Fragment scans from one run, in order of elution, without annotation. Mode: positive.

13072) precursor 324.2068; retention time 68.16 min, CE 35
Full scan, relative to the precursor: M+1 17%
212.119 3
268.242 100
278.099 4
306.166 7

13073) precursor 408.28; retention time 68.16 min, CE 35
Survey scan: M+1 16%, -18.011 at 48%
201.209 9
204.136 7
213.245 6
225.124 11
259.897 10
292.879 16
332.897 8
348.252 5
350.235 11
352.371 32
365.190 7
372.892 4
390.215 100
391.247 30
393.059 5

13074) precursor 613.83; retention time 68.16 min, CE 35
271.276 27
313.218 32
317.040 20
404.996 18
409.432 25
433.134 32
468.479 26
477.478 22
479.435 31
514.555 31
525.245 26
553.310 41
557.049 21
558.951 21
567.621 26
568.876 22
578.207 21
581.501 66
584.732 21
595.420 48
599.743 18
600.978 100

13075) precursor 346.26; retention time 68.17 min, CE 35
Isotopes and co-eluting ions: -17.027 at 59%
152.971 29
160.948 28
178.800 10
209.244 10
220.997 32
243.280 50
275.326 85
276.146 57
293.328 100
301.210 22
302.168 38
310.037 20
310.916 12
328.846 38

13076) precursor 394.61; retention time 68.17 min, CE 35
138.940 3
225.154 3
304.919 5
351.263 4
366.202 5
376.146 14
377.280 100

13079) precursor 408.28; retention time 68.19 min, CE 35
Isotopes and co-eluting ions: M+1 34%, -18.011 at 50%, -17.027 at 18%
183.174 14
225.176 13
273.111 21
280.298 20
282.041 22
286.720 8
293.038 9
297.259 5
317.280 9
318.065 71
323.306 8
345.153 23
347.851 13
355.439 22
359.303 19
362.206 15
365.335 12
372.278 25
387.144 21
389.662 12
391.237 100
393.355 6

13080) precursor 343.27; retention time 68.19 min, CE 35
158.949 3
255.120 4
301.329 4
307.040 10
325.262 100

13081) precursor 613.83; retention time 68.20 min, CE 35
267.009 8
272.188 18
279.188 6
349.225 20
351.349 8
401.271 13
416.698 16
424.870 20
440.198 15
467.436 37
493.386 34
499.073 11
538.309 25
554.241 8
567.280 7
575.644 38
577.185 75
595.051 53
596.203 100
597.523 15
605.010 17

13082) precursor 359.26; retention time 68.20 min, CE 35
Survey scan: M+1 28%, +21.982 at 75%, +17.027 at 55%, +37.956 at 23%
241.239 3
247.219 5
251.191 7
271.172 3
323.293 24
341.261 100

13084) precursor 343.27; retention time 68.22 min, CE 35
289.075 3
307.091 8
325.259 100

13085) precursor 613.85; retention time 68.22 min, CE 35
178.109 28
269.165 32
311.274 87
315.289 56
418.183 67
437.330 15
451.323 16
471.023 13
491.470 25
505.942 54
507.421 42
516.448 44
529.809 17
571.098 100
574.758 51
597.429 27
607.027 39

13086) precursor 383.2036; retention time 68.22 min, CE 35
192.921 5
197.022 4
221.121 6
239.172 7
248.950 5
253.289 5
255.224 5
267.055 6
268.985 9
278.767 4
281.177 5
283.166 4
292.692 6
295.307 17
305.309 5
309.240 4
311.212 7
323.380 5
337.018 21
361.740 5
365.216 100
366.419 5

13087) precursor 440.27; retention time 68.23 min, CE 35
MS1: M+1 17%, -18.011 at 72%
143.159 20
170.906 18
172.862 29
175.184 31
197.246 43
197.911 15
200.240 27
235.251 20
239.909 13
251.105 26
263.020 27
277.116 13
312.080 21
352.383 14
353.172 22
369.387 25
374.013 51
376.335 28
390.993 25
395.903 15
409.854 100
422.216 97

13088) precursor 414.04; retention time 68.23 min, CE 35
207.124 5
255.156 8
283.117 5
286.275 5
291.285 6
297.203 12
299.139 6
301.166 10
311.238 18
312.343 10
313.252 7
323.897 37
325.147 18
326.151 8
327.143 8
339.223 6
340.117 7
355.113 5
367.443 8
377.362 5
395.318 100
396.280 39

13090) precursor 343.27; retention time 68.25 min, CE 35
255.291 6
294.755 4
307.329 7
315.260 5
325.317 100
326.098 7

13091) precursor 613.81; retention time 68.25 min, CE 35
364.322 21
426.143 15
427.088 32
437.182 17
459.346 23
544.720 52
555.500 57
561.132 100
567.903 20
595.807 82
596.536 36

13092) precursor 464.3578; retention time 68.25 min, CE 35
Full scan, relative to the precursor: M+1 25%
421.038 4
428.462 26
446.390 100

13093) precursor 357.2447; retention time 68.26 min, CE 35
239.088 4
265.072 8
316.249 4
323.222 19
341.192 100

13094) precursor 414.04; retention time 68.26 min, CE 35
227.219 18
255.260 9
269.329 20
278.326 7
282.275 12
297.152 8
299.279 12
301.137 17
302.247 7
311.111 24
313.347 10
319.208 11
324.016 44
325.155 24
327.229 14
339.361 13
353.244 10
367.292 7
368.250 7
369.330 7
395.309 100
396.261 49

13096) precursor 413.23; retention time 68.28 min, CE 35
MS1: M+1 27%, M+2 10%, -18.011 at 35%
215.014 4
221.040 5
241.217 9
253.992 4
255.094 12
269.091 10
282.099 5
291.332 4
295.360 4
297.257 4
299.352 4
301.074 8
307.375 4
311.158 12
313.283 10
325.308 23
327.242 8
339.242 4
341.355 4
353.234 14
393.106 5
395.313 100

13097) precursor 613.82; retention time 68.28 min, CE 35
283.213 37
317.214 32
351.297 35
368.229 20
370.203 16
410.878 36
425.325 83
433.191 43
433.977 19
443.399 40
457.326 29
474.427 26
486.149 24
499.043 23
502.115 16
508.284 27
541.477 54
549.474 57
568.290 76
595.147 82
596.472 100
599.436 52

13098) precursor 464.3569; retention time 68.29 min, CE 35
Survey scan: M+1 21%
374.370 3
428.409 23
446.425 100

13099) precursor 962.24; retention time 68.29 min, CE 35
862.483 100
877.476 75
942.054 44
944.607 10

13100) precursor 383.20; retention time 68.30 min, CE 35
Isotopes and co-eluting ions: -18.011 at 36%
221.110 7
224.889 8
235.225 9
237.103 6
238.955 6
249.024 9
253.279 9
267.050 13
269.203 14
283.053 7
292.901 16
295.130 11
297.205 7
305.261 5
309.283 9
337.211 32
338.753 5
341.806 24
345.142 5
347.129 9
364.290 22
365.326 100

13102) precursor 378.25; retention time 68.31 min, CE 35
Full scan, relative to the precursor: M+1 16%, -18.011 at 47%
123.101 11
135.067 22
137.150 12
141.056 17
145.104 14
153.008 11
171.113 13
190.962 15
207.219 28
221.202 19
251.181 15
279.122 11
283.221 15
291.255 11
297.088 13
325.270 10
342.322 20
343.149 33
360.222 100
361.160 49
369.990 38
372.334 8

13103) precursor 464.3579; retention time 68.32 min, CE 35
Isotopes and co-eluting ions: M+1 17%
428.230 14
446.399 100

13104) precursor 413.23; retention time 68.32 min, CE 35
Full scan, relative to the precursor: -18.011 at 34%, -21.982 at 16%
126.166 13
224.749 11
225.970 14
239.860 17
241.008 15
255.172 29
257.119 10
263.109 19
269.140 28
271.078 11
277.019 10
281.984 9
291.253 19
296.300 9
297.105 13
301.118 24
310.078 15
311.158 44
325.210 30
327.353 23
378.108 11
395.308 100

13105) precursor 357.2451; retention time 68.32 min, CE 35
200.150 3
204.927 3
251.138 9
262.785 4
270.858 4
279.065 11
285.194 9
288.147 10
310.095 12
313.984 8
322.400 8
328.318 6
341.170 100

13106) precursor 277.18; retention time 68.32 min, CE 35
130.968 3
189.058 3
213.246 21
231.205 100
235.168 26
258.965 18

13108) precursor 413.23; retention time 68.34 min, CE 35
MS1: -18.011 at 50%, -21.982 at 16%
212.155 26
241.202 9
261.966 7
271.142 7
282.214 13
283.104 13
284.337 27
292.324 8
296.090 10
297.252 7
300.950 11
311.158 8
323.302 18
325.307 36
327.236 13
341.213 32
352.075 9
377.291 7
385.125 10
392.229 8
394.201 7
395.375 100

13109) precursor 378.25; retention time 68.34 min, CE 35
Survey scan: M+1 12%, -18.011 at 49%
124.953 18
127.029 9
139.138 7
151.149 21
163.133 11
171.032 7
177.126 8
183.035 17
193.197 14
198.125 8
206.847 14
221.003 6
237.025 8
288.224 56
314.856 8
328.867 6
332.198 9
333.335 6
337.186 17
342.793 29
360.131 100
361.189 39

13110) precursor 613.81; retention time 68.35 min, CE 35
302.300 24
359.231 19
361.107 15
368.133 24
420.461 31
434.136 21
438.360 26
463.410 20
467.700 79
484.413 25
511.384 15
539.372 13
552.911 44
554.415 44
565.863 59
569.244 18
577.862 30
578.936 100
580.673 39
595.110 38
596.459 61
604.755 22

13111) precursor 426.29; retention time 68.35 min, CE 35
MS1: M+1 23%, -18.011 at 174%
132.938 33
175.177 55
185.059 13
209.198 26
219.192 27
223.060 49
257.295 16
269.145 31
271.121 70
287.273 17
310.246 17
315.032 31
326.239 25
332.240 48
335.916 44
339.302 92
340.088 40
366.067 15
366.731 34
407.664 93
408.360 100
409.297 87

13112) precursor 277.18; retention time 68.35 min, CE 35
122.863 6
130.974 4
213.090 12
231.219 100
235.073 11
259.077 15

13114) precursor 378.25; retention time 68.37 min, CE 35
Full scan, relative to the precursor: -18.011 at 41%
124.980 25
139.112 9
144.843 14
163.191 13
165.136 17
168.961 9
171.035 38
188.869 13
216.927 28
227.219 16
233.044 19
287.122 22
288.222 24
290.220 9
307.216 22
312.204 21
318.334 9
333.244 32
343.191 100
346.283 18
360.243 80
361.121 90

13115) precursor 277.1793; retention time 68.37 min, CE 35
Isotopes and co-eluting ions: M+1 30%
123.004 4
213.191 21
231.216 100
235.220 8
259.176 15

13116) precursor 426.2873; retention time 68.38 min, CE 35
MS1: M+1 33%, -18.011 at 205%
126.072 11
201.115 15
207.177 14
292.328 30
300.813 16
310.169 8
322.333 7
335.946 17
339.273 20
350.711 15
367.121 29
368.302 12
377.461 21
380.153 64
382.135 10
391.126 37
395.166 8
398.251 22
403.080 10
407.659 68
408.306 100
409.199 45

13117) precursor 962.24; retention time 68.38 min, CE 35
383.044 56
620.377 94
680.137 45
687.109 53
747.451 35
755.357 46
782.534 58
806.968 23
877.193 71
885.244 100
925.311 54
934.896 63

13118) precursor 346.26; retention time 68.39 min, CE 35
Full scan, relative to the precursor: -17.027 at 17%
108.949 22
154.949 31
165.197 25
185.020 18
197.186 16
198.867 14
207.115 26
210.898 15
229.039 17
233.117 19
237.057 25
255.043 15
265.334 28
275.314 73
279.205 32
286.344 27
293.352 85
301.280 15
310.913 84
328.375 100
329.145 62
332.067 53

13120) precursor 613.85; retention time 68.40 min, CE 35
303.375 8
385.186 47
386.326 36
425.402 31
433.261 8
443.119 19
468.894 39
490.485 9
500.725 13
527.389 8
533.400 17
551.356 15
578.507 21
595.269 100
596.037 14
596.641 28

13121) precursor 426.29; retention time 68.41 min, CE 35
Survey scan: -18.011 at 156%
149.178 13
149.883 4
151.046 7
153.982 4
164.915 4
172.993 3
212.018 6
249.113 6
281.320 6
301.206 4
336.017 39
366.388 8
380.308 28
382.271 19
390.227 7
390.950 17
399.675 7
403.786 7
405.741 8
408.227 100
409.431 25

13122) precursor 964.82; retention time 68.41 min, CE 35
492.196 17
575.846 11
724.457 9
866.376 22
935.585 100
938.911 40
946.367 23

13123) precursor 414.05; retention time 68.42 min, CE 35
178.060 12
184.021 13
195.884 10
241.216 14
269.226 12
294.051 13
297.131 30
299.151 13
301.098 37
312.298 10
324.219 34
325.274 25
326.235 11
327.083 14
340.275 13
354.216 33
365.333 16
367.329 32
369.768 25
383.148 14
395.483 100
396.395 41

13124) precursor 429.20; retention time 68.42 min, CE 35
223.269 15
237.052 11
259.008 20
271.013 20
283.249 14
298.170 15
298.888 17
315.279 10
316.323 15
325.396 18
327.008 26
338.981 100
341.233 22
355.207 20
369.290 18
371.107 15
375.408 11
383.076 37
385.360 12
410.334 30
411.165 71
419.818 15

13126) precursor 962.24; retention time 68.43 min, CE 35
296.077 22
332.891 39
648.372 100
763.436 25
767.727 46
820.633 36
947.624 90

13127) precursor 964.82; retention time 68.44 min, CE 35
770.586 39
857.998 6
929.699 14
947.650 100
955.536 29

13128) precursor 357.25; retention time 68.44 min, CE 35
321.389 7
339.253 100

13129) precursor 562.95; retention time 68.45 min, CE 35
469.974 100

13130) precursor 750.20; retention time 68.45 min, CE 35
197.177 48
353.061 83
407.425 16
545.442 50
562.616 30
685.772 48
731.115 100
732.507 24

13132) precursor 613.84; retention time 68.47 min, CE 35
266.207 51
367.246 100
399.314 22
468.267 30
539.432 63
559.480 54
581.504 72

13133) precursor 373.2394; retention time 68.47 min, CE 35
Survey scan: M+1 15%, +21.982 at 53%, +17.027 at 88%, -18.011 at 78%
210.959 5
217.185 3
225.000 3
279.158 7
281.317 12
283.170 29
286.134 4
312.318 3
328.280 4
337.347 5
340.926 5
342.212 5
355.168 100
356.202 8
363.923 4

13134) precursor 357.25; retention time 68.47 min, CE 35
161.187 3
201.004 4
227.116 3
245.216 5
283.250 4
308.226 5
321.299 7
326.194 4
339.288 100

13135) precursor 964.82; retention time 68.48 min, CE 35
412.241 100

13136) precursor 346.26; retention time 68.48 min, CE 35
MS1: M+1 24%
149.074 15
154.956 15
167.093 8
179.112 18
180.192 14
185.000 17
209.138 8
230.786 11
241.966 6
253.193 10
256.060 7
260.327 5
267.978 11
275.317 15
278.973 13
286.077 9
298.106 30
307.997 21
310.890 32
319.116 14
328.105 100
329.275 100

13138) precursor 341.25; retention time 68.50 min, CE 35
165.066 3
197.057 3
225.216 4
245.289 3
247.221 7
283.290 5
305.367 9
323.260 100

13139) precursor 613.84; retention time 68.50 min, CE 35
241.179 10
356.846 33
367.166 31
400.346 23
433.276 19
452.438 25
463.891 100
468.665 15
486.235 10
502.250 16
509.659 15
522.400 22
567.307 85
577.466 66
594.826 28
595.506 73
596.915 82
604.800 52

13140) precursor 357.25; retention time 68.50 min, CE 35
225.181 6
235.187 5
240.943 8
321.286 13
339.317 100

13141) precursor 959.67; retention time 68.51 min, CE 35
467.241 9
617.517 9
643.268 30
672.297 100
772.328 32
797.463 14
803.110 25
811.150 19
886.896 41
913.659 37
923.343 39
941.650 76

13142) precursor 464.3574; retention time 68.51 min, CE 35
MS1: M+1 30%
429.496 13
447.389 100
448.361 6

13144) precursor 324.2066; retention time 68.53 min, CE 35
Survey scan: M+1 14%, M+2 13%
268.215 100
278.239 5
306.097 7

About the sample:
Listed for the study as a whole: food metagenome, blank sample
Instrument: LTQ-FT (Thermo Fisher Scientific)
Sample: organism: food metagenome; food: Honey
Study: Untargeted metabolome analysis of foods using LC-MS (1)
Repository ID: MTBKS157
